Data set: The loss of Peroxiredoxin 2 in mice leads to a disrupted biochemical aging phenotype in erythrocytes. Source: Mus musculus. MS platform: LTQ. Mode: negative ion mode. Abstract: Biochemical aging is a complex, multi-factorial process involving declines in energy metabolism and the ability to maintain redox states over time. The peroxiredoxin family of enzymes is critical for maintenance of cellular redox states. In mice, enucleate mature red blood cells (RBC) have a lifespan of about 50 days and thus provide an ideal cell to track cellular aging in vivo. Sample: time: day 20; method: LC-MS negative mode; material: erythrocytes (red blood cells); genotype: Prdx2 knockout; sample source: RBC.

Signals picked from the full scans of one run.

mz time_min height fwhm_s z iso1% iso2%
305.3 5.41 5.9e4 3 - - -
270.5 5.41 5.8e4 2 - - -
269.3 5.41 5.0e4 3 - - -
271.3 5.41 3.0e4 2 1 27 -
366.8 5.41 2.7e4 3 - - -
429.3 5.41 1.7e4 2 1 45 -
857.7 5.41 1.6e4 5 - - -
309.4 5.41 1.4e4 2 - - -
389.0 5.42 1.5e4 3 - - -
241.3 5.42 8.0e5 3 1 16 2
327.3 5.42 1.0e5 2 1 26 -
343.2 5.42 4.6e4 2 1 36 -
513.3 5.42 2.0e4 2 1 37 -
481.3 5.43 4.8e5 1 1 39 6
599.2 5.43 2.0e4 2 1 50 -
601.2 5.43 1.4e4 1 1 41 -
279.3 5.43 8.1e5 1 1 18 -
303.3 5.43 7.9e5 1 1 20 -
339.2 5.43 9.8e4 2 1 20 17
394.3 5.43 5.4e4 1 1 31 -
400.8 5.43 3.0e4 1 1 40 -
315.2 5.43 2.1e4 2 - - -
396.4 5.43 1.8e4 3 - - -
349.4 5.43 1.6e4 2 1 38 -
441.3 5.43 1.6e4 4 - - -
398.3 5.43 1.4e4 3 - - -
347.4 5.44 2.7e4 4 - - -
439.3 5.44 2.4e4 1 - - -
400.0 5.44 1.4e4 4 - - -
330.6 5.45 5.8e4 2 - - -
590.6 5.45 1.3e4 3 1 58 -
267.3 5.46 8.8e4 2 1 20 -
646.6 5.46 1.5e4 5 - - -
647.6 5.46 1.4e4 4 - - -
329.3 5.47 5.6e4 2 - - -
288.9 5.47 4.1e4 2 - - -
455.1 5.47 1.6e4 5 - - -
420.4 5.47 1.5e4 11 - - -
489.3 5.47 3.0e5 2 1 37 10
346.4 5.47 6.5e4 16 - - -
221.2 5.47 5.7e4 2 1 14 -
229.3 5.47 2.9e4 2 - - -
406.5 5.47 2.2e4 9 - - -
398.6 5.47 1.8e4 1 - - -
286.5 5.48 1.1e6 1 1 18 -
285.5 5.48 3.2e5 1 - - -
403.4 5.48 7.5e4 16 - - -
284.5 5.48 5.8e4 2 - - -
381.0 5.48 2.7e4 4 - - -
305.3 5.48 9.7e4 2 1 27 -
510.4 5.48 6.1e4 3 - - -
402.4 5.48 2.1e4 3 - - -
859.8 5.48 1.8e4 4 - - -
597.5 5.48 1.4e4 2 - - -
255.3 5.49 9.8e6 2 1 15 2
534.7 5.49 2.1e5 1 1 35 13
512.8 5.49 3.6e4 3 - - -
468.7 5.49 1.9e4 2 - - -
301.9 5.49 1.5e4 1 - - -
773.5 5.49 1.5e4 4 - - -
423.3 5.49 1.5e4 4 - - -
473.4 5.50 1.3e6 2 1 32 6
353.3 5.50 1.9e4 5 - - -
884.1 5.50 1.8e4 3 - - -
230.2 5.50 1.6e4 3 - - -
232.2 5.51 1.4e5 2 1 15 9
534.2 5.51 6.2e4 3 - - -
717.5 5.51 3.3e4 12 - - -
422.9 5.51 2.0e4 2 - - -
198.2 5.51 1.4e4 5 - - -
439.2 5.51 3.5e4 2 1 32 -
243.3 5.51 2.1e4 2 1 29 -
399.0 5.51 1.4e4 6 - - -
648.6 5.52 3.4e4 9 - - -
281.3 5.52 1.5e6 1 1 20 6
461.3 5.52 4.7e4 4 1 36 17
327.1 5.52 3.2e4 2 - - -
562.7 5.52 1.7e4 1 - - -
459.4 5.52 1.5e4 9 - - -
351.3 5.53 2.2e5 3 1 28 -
297.4 5.53 5.4e4 3 1 24 -
359.3 5.53 2.8e4 3 1 35 -
404.4 5.53 2.7e4 15 - - -
245.6 5.53 1.4e4 1 - - -
269.3 5.54 3.8e5 2 1 16 4
246.3 5.54 4.5e4 2 1 28 -
718.6 5.54 1.9e4 53 1 65 -
678.3 5.54 1.6e4 2 1 51 -
331.3 5.54 1.8e5 7 1 23 -
445.4 5.54 1.2e5 15 1 39 -
517.5 5.54 2.8e4 14 - - -
692.4 5.54 1.6e4 12 - - -
302.5 5.55 5.7e5 1 1 19 3
345.3 5.55 2.4e5 16 - - -
301.5 5.55 1.3e5 1 - - -
559.5 5.55 2.9e4 13 - - -
300.4 5.55 2.5e4 3 - - -
844.2 5.55 2.1e4 14 - - -
248.2 5.55 3.0e5 2 1 18 3
646.7 5.55 2.3e4 6 - - -
